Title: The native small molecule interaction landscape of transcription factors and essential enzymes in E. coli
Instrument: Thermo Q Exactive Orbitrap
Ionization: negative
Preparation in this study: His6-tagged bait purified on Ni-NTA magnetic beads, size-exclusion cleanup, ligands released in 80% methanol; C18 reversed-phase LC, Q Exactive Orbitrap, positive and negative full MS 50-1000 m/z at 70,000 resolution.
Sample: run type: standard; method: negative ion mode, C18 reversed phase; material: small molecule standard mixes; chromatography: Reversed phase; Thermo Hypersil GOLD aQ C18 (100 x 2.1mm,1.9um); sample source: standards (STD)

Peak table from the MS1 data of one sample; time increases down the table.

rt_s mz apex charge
344 432.909 5.2e4 -
344 413.220 5.2e4 -
344 780.771 1.1e5 -
344 478.842 1.0e5 -
344 648.798 9.8e4 -
344 568.822 6.6e4 -
345 574.811 9.7e4 -
345 520.813 7.9e4 -
345 516.896 7.9e4 -
345 578.809 5.7e4 -
345 298.156 5.2e4 -
345 810.766 5.1e4 -
345 347.927 5.0e4 -
345 391.862 4.5e4 -
346 280.032 5.4e4 -
346 443.897 4.8e4 -
347 590.790 1.0e5 -
347 499.825 6.5e4 -
347 670.788 6.4e4 -
347 782.771 5.8e4 -
347 695.790 5.4e4 -
348 738.745 9.5e4 -
348 239.201 7.8e4 -
348 305.054 6.6e4 -
348 910.723 6.2e4 -
349 794.789 7.3e4 -
349 387.202 6.0e4 -
349 336.907 5.7e4 -
350 223.028 8.5e4 -
350 325.274 6.1e4 -
351 651.818 6.9e4 -
351 536.849 6.6e4 -
351 182.945 5.1e4 -
352 394.102 9.4e4 -
352 175.016 8.5e4 -
352 234.980 5.9e4 -
352 623.803 5.2e4 -
353 430.891 9.6e4 -
353 624.797 8.6e4 -
353 327.254 7.4e4 -
